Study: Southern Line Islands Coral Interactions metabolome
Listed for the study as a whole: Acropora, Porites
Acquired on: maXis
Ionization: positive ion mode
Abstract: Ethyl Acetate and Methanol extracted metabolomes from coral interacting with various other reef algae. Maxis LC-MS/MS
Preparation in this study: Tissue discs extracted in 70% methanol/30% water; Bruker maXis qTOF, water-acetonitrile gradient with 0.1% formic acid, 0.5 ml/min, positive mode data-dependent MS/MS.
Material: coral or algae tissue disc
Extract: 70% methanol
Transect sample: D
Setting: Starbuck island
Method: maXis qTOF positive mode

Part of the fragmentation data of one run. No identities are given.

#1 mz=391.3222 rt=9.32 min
mz|Relative intensity %
389.2948|100
135.1332|55
109.1120|51
149.0378|44
389.3334|40
367.3823|32
205.1046|30
240.1189|28
163.0418|27
266.2257|26
126.1505|26
110.1161|25
265.1291|25
324.6750|25

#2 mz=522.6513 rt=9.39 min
mz|Relative intensity %
522.6514|100
481.3268|15
520.3812|10
187.1016|10
137.0690|8
409.2533|8
142.9838|8
464.5662|7
135.1286|7
280.3275|7
463.3849|7
297.9931|7
376.3561|7
293.1953|6

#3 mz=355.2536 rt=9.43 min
mz|Relative intensity %
287.2085|100
289.2089|43
217.1260|43
231.1404|35
290.2038|33
314.2177|32
123.1350|23
247.1494|23
243.1324|22
233.1400|20
177.0734|20
277.2133|20
315.2297|20
255.1868|19

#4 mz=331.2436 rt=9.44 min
mz|Relative intensity %
331.2414|100
273.1981|31
210.1045|18
229.1377|18
268.2952|16
138.1486|15
205.1372|15
263.1946|15
274.8521|14
110.9972|14
164.1365|14
240.2978|13
118.0858|13
123.0577|13

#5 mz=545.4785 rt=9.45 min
mz|Relative intensity %
543.4869|100
235.1520|38
543.5620|37
123.0558|33
404.9761|32
277.2066|30
487.4717|30
318.3224|29
263.1558|27
347.3022|27
252.9131|26
274.1497|26
158.9831|25
359.3690|25

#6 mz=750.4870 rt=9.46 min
mz|Relative intensity %
709.4596|100
710.4581|46
711.4559|36
410.4813|18
417.4095|15
712.4433|13
746.9232|13
207.1242|12
447.4903|12
506.4465|12
747.9417|12
347.2624|12
747.5696|11
614.5977|11

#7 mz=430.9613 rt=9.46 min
mz|Relative intensity %
158.9817|100
429.3397|59
429.3963|59
429.4218|46
123.0975|44
161.1159|40
111.0916|39
372.1858|39
394.2333|38
227.2074|37
305.3010|36
137.0932|35
179.1214|34
207.1204|34

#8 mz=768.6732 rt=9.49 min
mz|Relative intensity %
184.0918|100
226.9749|46
768.6717|34
487.3871|31
430.9641|25
362.9626|18
765.5816|17
294.9686|16
431.3100|15
363.9681|15
265.1972|13
385.2399|13
483.4134|12
218.1400|12

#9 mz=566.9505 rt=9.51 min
mz|Relative intensity %
226.9728|100
158.9801|43
564.4279|38
565.4313|36
565.3002|32
123.1262|31
565.3916|31
563.3199|29
520.6313|26
177.1052|25
521.6339|23
271.2912|21
227.1594|21
517.3449|21

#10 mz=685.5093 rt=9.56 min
mz|Relative intensity %
685.5128|100
226.9791|36
683.3827|34
223.0681|29
254.1323|29
615.5999|28
683.4963|26
655.3902|25
209.0240|24
350.0238|24
525.4896|24
266.0017|23
293.1646|23
345.2549|23

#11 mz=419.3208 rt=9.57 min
mz|Relative intensity %
419.3191|100
417.3365|26
417.3074|22
417.4164|18
359.3048|16
417.2823|15
417.2716|14
417.3000|13
333.2462|11
416.3383|11
187.1588|11
123.0555|11
347.2513|10
199.1099|10

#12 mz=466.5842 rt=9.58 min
mz|Relative intensity %
464.5684|100
214.2680|29
464.3517|26
431.8855|24
195.1166|22
323.1740|21
123.1394|20
165.0583|20
365.2261|19
185.1762|19
110.1140|19
135.0130|19
109.1166|17
156.1175|17
